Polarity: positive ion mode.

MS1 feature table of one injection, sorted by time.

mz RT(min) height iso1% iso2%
623.624 15.65 3.5e1 - -
539.533 15.65 3.2e1 - -
663.655 15.65 2.5e1 - -
647.630 15.65 2.0e1 - -
515.357 15.65 1.9e1 - -
927.243 15.65 1.9e1 - -
699.652 15.65 1.5e1 - -
520.486 15.66 2.7e1 - -
628.576 15.66 2.7e1 - -
676.656 15.66 2.6e1 - -
100.960 15.66 2.4e1 - -
661.634 15.66 2.2e1 - -
544.490 15.66 2.0e1 - -
497.492 15.66 1.7e1 - -
554.563 15.67 5.4e1 - -
632.608 15.67 5.3e1 - -
540.544 15.67 4.7e1 43 -
615.568 15.67 2.8e1 - -
383.276 15.67 2.3e1 - -
661.448 15.67 2.2e1 - -
482.460 15.67 2.0e1 - -
494.814 15.67 1.4e1 - -
125.973 15.67 1.1e1 - -
602.558 15.68 4.4e1 - -
579.563 15.68 3.8e1 - -
595.594 15.68 3.0e1 - -
609.607 15.68 3.0e1 - -
688.658 15.68 2.7e1 - -
637.643 15.68 2.7e1 - -
589.539 15.68 2.6e1 - -
506.464 15.68 2.1e1 - -
569.588 15.68 2.0e1 - -
696.646 15.68 1.7e1 - -
136.022 15.68 1.3e1 - -
620.614 15.69 4.8e1 - -
112.088 15.69 1.6e1 - -
571.484 15.69 1.5e1 - -
662.651 15.69 4.6e1 - -
574.541 15.69 3.6e1 - -
621.618 15.69 3.3e1 - -
626.650 15.69 2.7e1 - -
633.610 15.69 2.6e1 - -
532.483 15.69 2.5e1 - -
675.663 15.69 2.2e1 - -
574.394 15.69 1.2e1 - -
338.340 15.71 5.5e1 - -
638.653 15.71 4.4e1 - -
567.563 15.71 3.6e1 - -
619.595 15.71 2.9e1 - -
520.494 15.71 2.8e1 - -
245.884 15.71 2.2e1 - -
498.494 15.71 2.2e1 - -
706.725 15.71 2.2e1 - -
535.493 15.71 1.8e1 - -
657.609 15.71 1.7e1 - -
100.956 15.71 1.5e1 - -
701.666 15.71 1.4e1 - -
406.327 15.72 5.3e1 - -
624.629 15.72 4.9e1 - -
616.571 15.72 3.8e1 - -
579.562 15.72 3.5e1 - -
563.535 15.72 2.6e1 - -
586.538 15.72 2.2e1 - -
138.980 15.72 1.7e1 - -
455.283 15.72 1.2e1 - -
534.497 15.73 4.2e1 - -
584.616 15.73 2.3e1 - -
643.603 15.73 1.9e1 - -
528.549 15.73 1.8e1 - -
508.477 15.74 3.8e1 - -
635.628 15.74 3.5e1 - -
165.990 15.74 2.5e1 - -
570.580 15.74 2.0e1 - -
229.146 15.74 1.9e1 - -
486.512 15.74 1.5e1 - -
540.552 15.75 5.2e1 - -
581.575 15.75 3.6e1 - -
553.558 15.75 3.1e1 - -
537.513 15.75 2.5e1 - -
720.733 15.75 2.2e1 - -
671.635 15.75 1.7e1 - -
182.191 15.75 1.7e1 - -
718.711 15.75 1.7e1 - -
226.950 15.75 1.5e1 - -
522.507 15.75 3.9e1 - -
692.691 15.75 3.2e1 - -
672.637 15.75 3.0e1 - -
561.515 15.75 2.3e1 - -
611.627 15.75 2.0e1 - -
660.637 15.76 4.6e1 - -
676.682 15.76 3.2e1 - -
663.656 15.76 2.8e1 - -
498.503 15.76 2.8e1 - -
383.281 15.76 2.5e1 - -
427.285 15.76 2.1e1 - -
715.192 15.76 2.0e1 - -
140.964 15.76 1.7e1 - -
513.508 15.76 1.2e1 - -
614.559 15.77 4.0e1 - -
573.396 15.77 3.4e1 - -
591.563 15.77 3.4e1 - -
600.550 15.77 3.2e1 - -
586.531 15.77 2.4e1 - -
661.621 15.77 2.1e1 - -
313.273 15.77 1.7e1 - -
710.667 15.77 1.4e1 - -
560.520 15.78 3.8e1 - -
644.604 15.78 3.5e1 - -
534.504 15.78 3.1e1 - -
541.542 15.78 2.7e1 - -
482.472 15.78 1.9e1 - -
136.025 15.78 1.2e1 - -
455.277 15.78 1.1e1 - -
519.470 15.78 1.1e1 - -
546.494 15.79 3.8e1 - -
510.493 15.79 3.5e1 - -
575.534 15.79 3.1e1 - -
569.585 15.79 2.5e1 - -
684.645 15.79 1.9e1 - -
182.194 15.79 1.7e1 - -
636.639 15.80 5.4e1 - -
646.631 15.80 4.8e1 - -
574.534 15.80 4.1e1 - -
607.599 15.80 3.6e1 - -
598.522 15.80 3.4e1 - -
597.621 15.80 2.6e1 - -
677.668 15.80 1.9e1 - -
112.085 15.80 1.4e1 - -
217.102 15.80 1.3e1 - -
486.500 15.80 1.2e1 - -
648.641 15.80 5.4e1 - -
658.621 15.80 4.1e1 - -
565.557 15.80 3.4e1 - -
589.552 15.80 3.1e1 - -
651.661 15.80 2.8e1 - -
568.434 15.80 2.8e1 - -
549.521 15.80 2.4e1 - -
523.507 15.80 2.0e1 - -
500.517 15.80 1.8e1 - -
674.660 15.81 4.1e1 - -
413.264 15.81 3.1e1 - -
142.990 15.81 3.0e1 - -
649.657 15.81 2.7e1 - -
556.580 15.81 2.4e1 - -
506.468 15.81 2.3e1 - -
215.126 15.81 2.0e1 - -
657.604 15.81 1.3e1 - -
927.230 15.81 1.2e1 - -
407.325 15.81 1.1e1 - -
140.998 15.82 4.6e1 - -
644.613 15.82 4.2e1 - -
511.496 15.82 2.3e1 - -
667.683 15.82 1.8e1 - -
114.015 15.82 1.4e1 - -
685.660 15.82 1.4e1 - -
186.146 15.82 1.4e1 - -
167.988 15.82 1.2e1 - -
141.981 15.83 4.7e1 - -
672.635 15.83 3.2e1 - -
338.340 15.83 3.1e1 - -
546.503 15.83 3.0e1 - -
692.709 15.83 2.9e1 - -
561.523 15.83 2.4e1 - -
427.302 15.83 2.1e1 - -
621.430 15.83 2.1e1 - -
728.700 15.83 1.5e1 - -
544.470 15.83 1.4e1 - -
617.419 15.83 1.3e1 - -
529.379 15.84 4.7e1 - -
688.661 15.84 2.9e1 - -
563.527 15.84 2.5e1 - -
468.447 15.84 1.7e1 - -
507.449 15.84 1.3e1 - -
540.551 15.85 5.3e1 - -
602.569 15.85 4.5e1 - -
630.601 15.85 4.3e1 - -
639.653 15.85 2.8e1 - -
1167.660 15.85 1.2e1 - -
509.490 15.85 1.2e1 - -
676.669 15.86 4.8e1 - -
616.571 15.86 4.6e1 - -
621.605 15.86 2.9e1 - -
663.661 15.86 2.7e1 - -
575.545 15.86 2.3e1 - -
714.694 15.86 2.0e1 - -
141.957 15.86 1.9e1 - -
1167.635 15.86 1.4e1 - -
632.610 15.86 4.9e1 - -
141.986 15.86 4.1e1 - -
510.493 15.86 3.8e1 - -
690.681 15.86 3.6e1 - -
704.703 15.86 2.9e1 - -
670.635 15.86 2.3e1 - -
631.589 15.86 2.2e1 - -
716.707 15.86 2.1e1 - -
442.304 15.86 2.1e1 - -
519.477 15.86 1.2e1 - -
589.559 15.87 2.7e1 - -
549.512 15.87 2.6e1 - -
523.498 15.87 2.1e1 - -
